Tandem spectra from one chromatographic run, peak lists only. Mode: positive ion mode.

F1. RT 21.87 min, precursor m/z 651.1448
355.297[9999];
633.678[8517];
634.622[8480];
461.429[7053];
489.394[5033];
462.432[5012];
490.501[4947];
356.319[4529];
616.596[3259];
632.822[1954];
615.634[1931];
608.830[1208];
591.589[779];
429.210[700]

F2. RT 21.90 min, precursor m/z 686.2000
343.016[9999];
361.027[7621];
341.019[7031];
221.085[6977];
359.028[6860];
357.067[5883];
149.045[5292];
355.070[4802];
342.018[4729];
431.087[4641];
225.043[4099];
360.029[3708];
356.071[2573];
285.010[2563]

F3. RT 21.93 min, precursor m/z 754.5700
393.329[9999];
392.314[6894];
394.304[5361];
736.650[3718];
362.303[2259];
361.289[1507];
363.301[1452];
735.684[696];
395.035[184];
613.703[170];
294.368[144]

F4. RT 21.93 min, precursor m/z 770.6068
184.037[9999];
629.534[4304];
502.326[1027];
710.564[255];
508.438[240];
364.341[196];
407.439[174];
711.541[172]

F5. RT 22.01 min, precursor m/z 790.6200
184.071[9999];
185.003[1620];
747.504[810];
186.054[215]

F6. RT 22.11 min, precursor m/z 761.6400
184.065[9999];
185.062[2658];
743.672[1980];
186.047[834];
742.803[125]

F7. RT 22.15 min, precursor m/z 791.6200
184.074[9999];
185.077[2846];
186.078[1872];
125.000[327];
187.081[167]

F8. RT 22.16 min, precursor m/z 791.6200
184.065[9999];
185.035[2588];
186.050[1279];
526.493[134];
525.404[107]

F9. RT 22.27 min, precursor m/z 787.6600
184.078[9999];
185.079[2429];
769.775[1671];
186.051[758];
729.679[176];
779.179[108]

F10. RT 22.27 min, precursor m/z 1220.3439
1186.395[9999];
1185.659[5673];
355.223[4675];
429.097[3381];
503.184[3352];
430.160[2385];
504.237[2221];
788.749[2101];
371.111[1961];
1170.053[1960];
786.929[1777];
281.150[1739];
811.694[1605];
947.408[1110]

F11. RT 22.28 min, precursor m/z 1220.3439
1185.269[9999];
429.035[3974];
355.108[3257];
1184.214[2761];
503.182[2702];
785.792[1930];
815.234[1539];
811.767[1433];
1169.274[1028];
827.233[797];
371.099[788];
281.028[755];
341.032[702];
445.115[693]

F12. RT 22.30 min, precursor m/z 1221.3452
817.932[9999];
830.951[5825];
818.775[1291];
909.614[1260];
922.522[1020];
1188.320[889];
788.346[785];
1194.021[612];
831.788[488];
910.364[338];
1187.449[269];
628.749[232];
923.266[225];
355.070[219]

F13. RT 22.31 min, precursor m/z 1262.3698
857.245[9999];
949.068[4548];
1174.217[4323];
831.100[3449];
878.973[1872];
1038.586[1872];
808.759[1781];
861.670[1644];
944.828[1413];
1158.902[1377];
450.364[1160];
742.997[1143];
461.003[1131];
802.419[952]

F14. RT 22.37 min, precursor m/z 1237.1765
1189.143[9999];
1220.992[7856];
1131.167[5781];
1203.150[4611];
1205.264[2649];
1115.218[2315];
832.010[2075];
1188.210[1800];
832.888[1699];
1101.147[1330];
830.950[1163];
923.936[1095];
1202.225[1066];
1130.279[1064]

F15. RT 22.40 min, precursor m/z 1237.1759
1188.185[9999];
1220.216[7655];
1130.172[7367];
1202.124[4563];
831.256[4004];
1204.091[3903];
1099.984[3095];
1114.164[2396];
1187.444[2141];
1219.433[2058];
1129.283[1975];
832.420[1033];
923.010[751];
1113.537[748]

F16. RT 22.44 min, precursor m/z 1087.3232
1039.276[9999];
355.165[3020];
1038.114[2854];
429.158[2189];
1053.343[1770];
503.152[1694];
356.174[1405];
357.133[1389];
430.122[1361];
505.086[1231];
504.122[1031];
431.178[967];
281.034[903];
579.289[709]

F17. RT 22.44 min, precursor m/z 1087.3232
1038.306[9999];
429.132[3718];
355.034[3503];
1037.506[3369];
503.126[3239];
1052.426[2851];
356.141[2469];
504.123[2204];
430.122[1772];
577.384[1148];
281.086[1089];
371.206[824];
445.256[688];
1022.279[684]

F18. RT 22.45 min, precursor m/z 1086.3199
1037.336[9999];
355.069[6083];
429.099[5390];
503.078[4489];
1036.621[3044];
1051.281[2507];
577.033[1780];
281.075[1604];
445.188[1377];
371.175[1052];
1035.563[923];
1070.137[909];
341.051[892];
1021.237[584]

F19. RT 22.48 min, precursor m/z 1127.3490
1039.107[9999];
1109.297[2959];
964.985[2873];
805.553[2436];
807.592[2054];
498.447[1922];
1091.976[1779];
1068.195[1554];
499.480[1489];
897.986[1442];
784.656[1380];
818.495[1352];
927.893[1232];
757.462[1225]

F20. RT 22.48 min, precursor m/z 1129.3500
1041.108[9999];
1039.424[5678];
1113.282[3947];
1045.677[3840];
816.063[3674];
1111.998[3469];
906.475[3383];
642.678[3347];
996.416[3254];
923.930[3142];
808.726[2973];
1093.875[2856];
1082.468[2629];
655.398[2500]

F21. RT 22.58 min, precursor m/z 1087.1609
1070.205[9999];
1054.083[6801];
1069.576[1571];
966.229[504];
1068.774[445];
1038.397[278];
1071.158[246];
1027.867[215];
355.210[154];
965.266[119];
1072.017[103]

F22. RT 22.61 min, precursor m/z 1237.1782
1205.250[9999];
1189.122[8280];
1221.049[7841];
1203.115[5253];
1101.121[3706];
1204.574[3376];
1115.279[2125];
1220.223[1767];
929.366[1112];
1027.211[970];
858.232[931];
834.597[881];
1222.061[807];
821.863[801]

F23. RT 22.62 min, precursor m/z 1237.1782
1204.099[9999];
1220.163[6415];
1188.066[5976];
1202.121[4448];
1099.939[2578];
1219.529[2420];
1130.113[1509];
1203.077[1450];
1114.224[1164];
1228.457[1064];
1113.379[781];
1147.026[778];
994.807[756];
1187.179[698]

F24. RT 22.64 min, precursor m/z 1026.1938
728.925[9999];
149.045[6542];
594.938[4799];
221.085[4426];
534.971[3874];
460.953[3215];
654.905[3017];
400.986[2391];
742.975[1844];
281.051[1836];
668.954[1544];
147.066[1533];
608.991[1269];
225.043[1256]

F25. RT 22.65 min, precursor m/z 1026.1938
993.153[9999];
1009.068[3112];
905.105[1424];
919.164[165];
991.800[165];
1009.787[110]

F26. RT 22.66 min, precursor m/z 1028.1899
995.094[9999];
1011.101[2863];
907.159[1318];
995.714[366];
906.407[318];
921.096[153];
1009.684[136];
993.753[133]

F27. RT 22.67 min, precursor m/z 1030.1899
997.163[9999];
1013.265[2846];
909.223[1276];
1012.550[820];
997.861[373];
908.283[341];
995.627[172];
907.216[142];
923.292[139]

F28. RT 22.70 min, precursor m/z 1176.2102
1142.180[9999];
1128.256[4892];
1160.190[3852];
1040.166[2459];
1053.927[1843];
1143.945[1416];
1159.521[1271];
1127.421[676];
966.025[588];
1039.112[568];
1069.564[339];
1070.218[288];
951.036[244];
1117.916[231]

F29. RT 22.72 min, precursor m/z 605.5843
346.334[9999];
299.258[9740];
570.548[5317];
272.300[685];
264.269[578];
225.223[566];
243.235[512];
127.853[479];
498.034[449];
229.746[422];
548.074[419];
367.813[397];
480.844[388]

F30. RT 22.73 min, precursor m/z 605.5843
588.498[9999];
570.549[5375];
299.253[5327];
346.309[4138];
569.679[346];
345.390[275];
300.265[273];
586.679[244]

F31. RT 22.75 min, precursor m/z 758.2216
281.051[9999];
299.062[7612];
341.018[6952];
149.045[6176];
415.037[5995];
359.029[5278];
221.085[4802];
355.071[4780];
225.043[2968];
429.089[1887];
344.977[1745];
239.095[1608];
147.066[1544];
285.010[1315]

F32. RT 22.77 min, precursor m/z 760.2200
281.051[9999];
149.045[9110];
299.062[7699];
221.085[6020];
341.018[5727];
359.029[4711];
283.049[4653];
343.016[4472];
417.035[4453];
225.043[3840];
282.052[3835];
355.071[3672];
301.059[3501];
361.027[3469]

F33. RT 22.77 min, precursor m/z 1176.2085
1127.128[9999];
1039.076[9672];
1141.222[8002];
1159.189[2654];
1143.131[2527];
965.089[1675];
1053.268[1433];
1069.168[1164];
951.173[1017];
1140.270[774];
1158.426[679];
1142.214[460];
831.110[304];
1052.523[274]

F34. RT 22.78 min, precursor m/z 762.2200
149.045[9999];
283.049[9965];
281.052[7460];
301.060[6342];
343.016[6093];
361.027[5488];
221.084[5375];
417.035[5268];
299.062[4743];
282.052[4702];
357.068[4460];
151.042[3838];
300.063[3554];
419.033[3161]

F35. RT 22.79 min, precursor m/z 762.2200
507.088[9999];
505.116[8359];
283.056[8051];
506.120[6103];
281.084[5576];
431.108[5424];
282.080[3840];
433.190[3606];
432.129[2998];
284.044[2649];
430.126[1914];
745.125[1858];
504.166[1782];
284.994[1615]

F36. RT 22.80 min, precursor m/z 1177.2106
1144.152[9999];
1129.976[7201];
1042.036[6044];
792.749[2912];
1162.149[2064];
1145.972[1875];
967.956[1579];
1072.213[1406];
1041.035[1110];
1056.274[948];
1161.296[704];
1130.619[646];
793.561[585];
763.408[537]

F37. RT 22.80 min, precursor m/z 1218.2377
832.079[9999];
1130.864[8774];
820.516[8163];
795.760[7338];
826.802[6738];
1175.775[6601];
1057.289[6313];
951.422[5507];
569.015[5073];
1145.121[4995];
687.680[4973];
934.808[4914];
827.660[4785];
819.223[4777]

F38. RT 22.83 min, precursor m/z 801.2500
184.050[9999];
782.745[2168];
185.060[1242];
783.714[548];
186.133[124]

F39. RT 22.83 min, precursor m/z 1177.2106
1143.241[9999];
1041.254[5219];
1129.379[5195];
1144.996[2490];
1071.189[1979];
1040.087[961];
1161.328[876];
1128.716[871];
1145.678[809];
953.240[776];
966.417[547];
967.246[424];
1160.409[376];
879.197[299]

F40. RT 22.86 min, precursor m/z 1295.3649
1261.350[9999];
1260.392[3200];
429.092[1996];
503.228[1846];
356.085[1374];
430.269[1291];
355.010[1236];
280.956[1113];
357.136[1080];
504.255[994];
505.199[631];
431.148[607];
326.059[585];
760.364[520]

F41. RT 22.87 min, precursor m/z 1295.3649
1260.118[9999];
429.072[2868];
355.031[2785];
503.141[2452];
1259.171[1846];
504.098[1293];
340.967[1047];
355.998[993];
430.213[870];
371.131[616];
445.349[594];
1258.540[474];
281.091[463];
1244.287[383]

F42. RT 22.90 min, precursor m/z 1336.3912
1319.487[9999];
967.530[9657];
1249.024[8144];
1174.931[6201];
1312.853[6015];
897.540[4248];
1320.735[3557];
1174.118[2365];
1292.907[1844];
821.995[1750];
373.380[1673];
1286.974[1570];
1221.304[1539];
1101.354[1365]

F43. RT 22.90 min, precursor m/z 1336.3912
1248.296[9999];
1276.805[4380];
1232.436[3513];
1292.489[2740];
1107.144[2444];
1216.116[2103];
1160.288[1503];
1273.879[1483];
822.919[1464];
1085.361[1348];
781.466[1320];
653.030[1166];
1133.176[1120];
808.697[1078]

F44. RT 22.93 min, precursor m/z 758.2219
281.051[9999];
299.062[8070];
341.018[7011];
149.045[6459];
359.029[6078];
415.037[5424];
221.085[5239];
355.070[4545];
225.043[3147];
344.977[1782];
239.095[1755];
285.010[1643];
147.066[1448];
326.966[1429]

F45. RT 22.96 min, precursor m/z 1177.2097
1160.197[9999];
1128.314[6996];
1142.209[4287];
1159.290[3332];
1144.157[2739];
1040.120[2695];
1127.644[2046];
1054.210[1061];
1070.356[945];
1117.076[854];
1141.455[758];
966.219[590];
1092.734[578];
1039.177[565]

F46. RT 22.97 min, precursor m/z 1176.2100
1159.211[9999];
1127.231[4660];
1141.345[4375];
1143.378[1954];
1157.980[1711];
1039.268[1539];
1069.217[1515];
1053.182[1211];
1140.588[1011];
1117.071[518];
951.146[500];
1146.668[427];
965.230[409];
928.756[400]

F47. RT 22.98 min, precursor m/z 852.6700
184.074[9999];
185.077[2024];
186.078[682];
125.000[402]

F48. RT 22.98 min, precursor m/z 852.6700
184.044[9999];
793.661[2330];
185.061[2243];
792.674[1055];
186.150[717];
822.421[266];
669.694[247];
565.534[233];
668.723[189];
823.300[124];
566.565[115]

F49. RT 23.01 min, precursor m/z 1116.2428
262.253[9999];
250.254[1352];
263.255[1156];
264.268[1144];
280.265[1117];
221.084[784];
630.619[733];
614.617[731];
677.406[584];
1085.890[563];
267.864[558];
861.060[523];
440.000[519];
99.133[517]

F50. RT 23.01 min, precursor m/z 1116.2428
1010.304[9999];
994.309[9906];
630.739[9799];
1100.509[6323];
612.705[6088];
1068.278[6000];
613.802[3713];
954.923[3435];
993.616[3020];
1009.452[2851];
631.762[2695];
1082.216[2455];
1084.226[2261];
792.879[1935]

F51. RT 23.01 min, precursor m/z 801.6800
184.032[9999];
185.040[1824];
783.702[1186];
782.671[662];
186.064[414]

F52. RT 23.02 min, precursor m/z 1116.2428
262.253[9999];
149.045[1539];
280.265[1366];
264.269[938];
630.621[929];
250.251[917];
728.921[845];
534.970[763];
221.084[754];
285.011[632];
594.941[612];
668.957[520];
862.556[489];
459.906[485]

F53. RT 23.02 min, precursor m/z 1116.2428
993.182[9999];
1009.299[9394];
630.769[8222];
1099.304[8178];
1067.223[5903];
612.723[5776];
954.872[2873];
979.301[2632];
1083.253[2289];
1081.336[2019];
1008.621[1913];
262.234[1670];
1098.228[1517];
792.850[1214]

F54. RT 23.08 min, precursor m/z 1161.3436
1113.390[9999];
430.179[6454];
429.376[6054];
355.128[4643];
1112.767[4377];
1127.393[3283];
1111.821[3125];
503.162[2790];
431.091[2489];
1129.207[2270];
369.274[2187];
504.139[2134];
267.263[1997];
417.103[1787]

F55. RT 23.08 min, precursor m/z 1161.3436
1112.301[9999];
1126.562[4087];
355.138[3664];
1111.378[2927];
503.118[2230];
429.192[1836];
1125.946[1244];
430.272[1019];
1073.119[974];
803.703[967];
607.681[942];
875.530[939];
504.103[935];
841.593[917]

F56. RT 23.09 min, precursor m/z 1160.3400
1111.361[9999];
429.195[6674];
1110.717[4601];
355.134[4331];
577.259[3505];
1086.205[3348];
1071.972[2952];
997.971[2759];
825.370[2198];
1103.058[2198];
281.141[2051];
1109.066[1971];
872.870[1899];
1125.468[1883]

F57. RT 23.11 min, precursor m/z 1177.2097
1118.056[9999];
1074.752[6264];
1115.225[6181];
1033.510[6044];
1121.102[5898];
1159.527[4543];
850.003[4128];
777.860[3923];
1143.460[3916];
1032.558[3762];
1160.215[3361];
842.822[2236];
880.046[2180];
1134.909[1817]

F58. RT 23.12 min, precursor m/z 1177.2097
829.907[9999];
1134.704[9391];
855.795[9268];
1069.327[9262];
869.650[9250];
1034.796[7978];
1142.421[7702];
1003.737[6615];
569.427[6523];
1067.933[6437];
1060.938[6314];
920.927[6028];
899.076[5687];
1088.878[5165]

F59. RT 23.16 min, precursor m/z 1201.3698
836.980[9999];
1039.872[7948];
1184.151[7631];
1050.756[7314];
1144.800[6640];
1185.225[6269];
1114.227[6035];
598.456[5849];
1142.286[5493];
871.856[5273];
1118.376[5029];
573.075[4946];
800.742[4714];
781.612[3484]

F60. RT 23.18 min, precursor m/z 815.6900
184.039[9999];
185.041[2546];
797.723[2411];
186.044[956];
796.859[244]

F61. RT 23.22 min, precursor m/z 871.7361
688.668[9999];
812.588[5473];
813.678[2285];
633.530[1316];
689.704[1243];
853.833[1136];
842.179[788];
687.790[648];
835.734[607];
836.926[490];
852.841[417];
551.997[335];
741.812[317];
826.788[292]

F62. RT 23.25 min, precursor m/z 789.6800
184.042[9999];
185.044[1786];
770.714[1680];
771.718[909];
186.041[278]

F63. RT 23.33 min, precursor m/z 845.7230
827.740[9999];
836.526[9783];
816.088[9675];
816.844[6009];
837.277[5290];
184.023[4642];
607.443[4625];
531.126[3936];
683.839[3138];
630.723[3115];
757.218[3044];
807.928[2913];
662.752[2442];
758.126[2309]

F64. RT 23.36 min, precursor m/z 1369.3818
1335.408[9999];
1334.437[3674];
429.189[2317];
504.266[1846];
1333.212[1634];
430.142[1496];
1318.255[1435];
356.239[1187];
355.185[1093];
503.121[982];
431.149[920];
1097.178[690];
766.553[674];
505.268[620]

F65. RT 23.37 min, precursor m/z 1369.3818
1334.281[9999];
429.056[4104];
355.044[4038];
1333.381[2981];
503.087[1581];
1332.351[1539];
430.179[1526];
341.087[1442];
445.460[1074];
651.360[1031];
504.036[1003];
356.140[928];
281.235[847];
295.124[652]

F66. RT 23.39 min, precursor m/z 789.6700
184.056[9999];
185.021[2527];
771.693[1562];
770.699[767];
186.114[632]

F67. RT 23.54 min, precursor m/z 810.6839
184.074[9999];
627.589[6821];
626.584[4218];
751.581[2988];
750.577[1592];
146.982[1528];
264.269[595];
124.999[277];
185.077[241];
262.254[225];
605.610[192];
263.256[178];
587.595[160];
604.606[154]

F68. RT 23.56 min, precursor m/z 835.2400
652.601[9999];
356.071[7621];
355.070[6528];
357.068[6215];
149.045[5429];
221.085[5126];
281.051[4682];
776.592[3737];
358.069[3589];
299.062[3235];
282.052[3012];
283.049[2788];
222.085[2646];
301.059[2424]

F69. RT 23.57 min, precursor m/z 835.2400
776.696[9999];
356.101[5932];
357.107[5380];
355.108[4970];
358.089[3010];
281.083[1666];
505.147[1218];
818.208[1163];
282.125[1139];
504.153[1108];
506.138[1080];
431.146[945];
283.076[937];
430.152[812]

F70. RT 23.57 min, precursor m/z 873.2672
813.667[9999];
864.572[3283];
855.658[2761];
829.866[2654];
814.764[2546];
690.593[2469];
856.569[2230];
812.774[2186];
854.893[1915];
599.691[1876];
799.089[1787];
549.532[1429];
714.693[1380];
242.256[1146]

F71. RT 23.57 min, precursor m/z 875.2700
816.738[9999];
815.766[6796];
184.160[5385];
837.823[3471];
845.064[3049];
857.212[2966];
692.743[2549];
836.763[2336];
845.694[1799];
355.291[1725];
342.223[1606];
814.605[1533];
788.925[1532];
641.783[1527]

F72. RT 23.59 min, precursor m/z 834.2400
355.070[9999];
221.085[6943];
357.068[6918];
149.045[6127];
281.051[5659];
356.071[5517];
299.062[4362];
341.018[2780];
225.044[2737];
285.010[2612];
283.049[2588];
239.095[2485];
415.036[2132];
301.059[1919]

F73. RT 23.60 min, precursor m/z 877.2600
818.742[9999];
184.134[9793];
817.863[7639];
603.341[6066];
819.648[4414];
859.813[3811];
594.953[3475];
694.718[3117];
639.342[2998];
847.872[2686];
839.394[2626];
816.832[2573];
719.382[2523];
535.100[2450]

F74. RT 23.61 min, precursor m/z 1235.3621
1187.267[9999];
1200.995[4377];
357.046[4060];
828.893[3840];
1186.643[3274];
355.059[3200];
827.967[2964];
505.146[2710];
429.171[2636];
1185.772[2444];
1112.644[2182];
341.056[2116];
1170.890[1719];
280.950[1638]

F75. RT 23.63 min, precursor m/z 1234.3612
1186.480[9999];
1185.744[6830];
1200.202[5307];
828.310[5209];
840.566[4445];
834.855[3327];
428.960[2113];
355.143[1852];
504.166[1722];
1176.874[1457];
835.830[1449];
1218.338[1295];
965.174[1140];
1184.190[1127]

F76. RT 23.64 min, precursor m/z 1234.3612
1185.280[9999];
503.217[4545];
429.135[3388];
828.006[3354];
834.373[2802];
355.116[2588];
828.727[2272];
1184.228[1864];
826.445[1234];
839.670[1186];
1144.059[1042];
281.108[1031];
1168.446[1023];
918.514[881]

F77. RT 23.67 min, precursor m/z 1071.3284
371.151[9999];
445.112[7289];
447.127[6659];
429.051[5605];
341.026[5571];
446.143[5468];
727.479[5449];
355.151[5126];
372.186[4489];
356.037[3601];
357.036[3523];
281.001[3335];
342.050[3047];
373.148[2995]

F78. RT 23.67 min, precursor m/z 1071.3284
371.053[9999];
355.013[7221];
445.166[7162];
446.157[6811];
429.172[5771];
341.014[5527];
356.052[4895];
372.086[4611];
430.161[3606];
342.046[2729];
727.600[2646];
519.232[2452];
267.065[2259];
281.084[2071]

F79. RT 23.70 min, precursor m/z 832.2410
355.070[9999];
221.085[4602];
281.051[4360];
299.062[3366];
149.045[3171];
415.037[2475];
341.018[2353];
285.010[2143];
359.029[1903];
225.043[1781];
239.095[1567];
400.985[1091];
266.999[951];
147.066[803]

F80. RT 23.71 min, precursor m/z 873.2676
813.682[9999];
814.785[6030];
812.851[2055];
855.817[1617];
743.004[1575];
854.915[1546];
844.107[1520];
611.468[1298];
856.821[1198];
796.717[1170];
843.076[1160];
546.429[866];
339.355[677];
397.186[622]

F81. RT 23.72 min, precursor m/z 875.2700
815.648[9999];
816.691[8427];
184.119[561];
606.079[521];
856.775[458];
691.939[345];
601.532[322];
713.164[287];
499.347[284];
312.238[236];
531.576[229];
837.364[220];
692.693[195];
750.912[186]

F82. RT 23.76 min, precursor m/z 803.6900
184.098[9999];
784.833[1682];
185.011[1670];
785.806[848];
186.059[311]

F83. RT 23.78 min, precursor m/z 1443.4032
1409.273[9999];
1408.260[4958];
355.182[3003];
429.202[2176];
503.291[1817];
430.145[1433];
445.330[1026];
504.206[979];
341.073[927];
1187.341[862];
431.212[616];
324.905[561];
579.225[555];
1391.035[537]

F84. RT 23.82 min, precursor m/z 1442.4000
1407.403[9999];
429.175[5361];
503.133[3581];
1406.280[3230];
355.167[2741];
1405.238[2047];
577.187[1315];
341.214[1122];
371.199[1035];
1391.325[823];
519.312[813];
1424.036[657];
1185.348[654];
1397.966[558]

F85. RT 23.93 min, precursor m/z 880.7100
184.047[9999];
185.063[2074];
186.060[452];
593.510[300];
594.563[249];
821.693[245];
820.684[237];
697.790[143];
592.573[140];
696.682[112]

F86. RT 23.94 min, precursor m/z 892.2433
355.071[9999];
341.018[7480];
359.029[6176];
221.085[5947];
281.051[4675];
149.045[3969];
299.062[3449];
225.043[3347];
429.089[2956];
285.010[2771];
400.985[1869];
415.037[1775];
239.095[1744];
266.999[1229]

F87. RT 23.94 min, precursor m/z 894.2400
221.085[9999];
355.070[9701];
341.018[8817];
149.045[6537];
359.029[6015];
281.051[5683];
357.069[5297];
184.074[4694];
343.017[4606];
356.071[4138];
225.043[4021];
342.018[3918];
299.062[3798];
361.027[3730]

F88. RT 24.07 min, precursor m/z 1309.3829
1261.322[9999];
1260.338[5156];
429.139[2617];
503.243[1898];
355.193[1755];
445.127[1014];
430.277[1011];
1221.960[995];
1275.695[973];
595.331[925];
1292.406[912];
504.170[887];
777.010[835];
341.043[806]

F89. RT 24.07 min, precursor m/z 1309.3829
1260.519[9999];
1259.913[8847];
503.209[4560];
355.125[4052];
504.016[3559];
430.165[3064];
429.064[3034];
341.178[3025];
519.211[2998];
1222.210[2070];
1274.004[1971];
1258.526[1860];
1244.635[1733];
757.224[1471]

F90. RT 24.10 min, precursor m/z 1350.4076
1263.006[9999];
1322.028[8388];
1300.066[7548];
1333.450[6303];
1297.053[5317];
814.986[5000];
1266.161[5000];
1291.198[4575];
875.498[4399];
970.314[4277];
1175.149[4145];
1204.724[3642];
1047.577[3425];
1301.762[3366]

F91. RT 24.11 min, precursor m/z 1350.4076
1333.014[9999];
1292.324[9357];
1262.354[6701];
1305.974[6014];
1174.048[5731];
1315.060[5417];
477.347[4787];
963.862[4574];
902.818[3431];
832.456[3250];
609.592[3231];
1046.548[3205];
1158.971[3194];
957.961[3035]

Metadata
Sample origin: Homo sapiens
Mass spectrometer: LTQ Velos ETD
Study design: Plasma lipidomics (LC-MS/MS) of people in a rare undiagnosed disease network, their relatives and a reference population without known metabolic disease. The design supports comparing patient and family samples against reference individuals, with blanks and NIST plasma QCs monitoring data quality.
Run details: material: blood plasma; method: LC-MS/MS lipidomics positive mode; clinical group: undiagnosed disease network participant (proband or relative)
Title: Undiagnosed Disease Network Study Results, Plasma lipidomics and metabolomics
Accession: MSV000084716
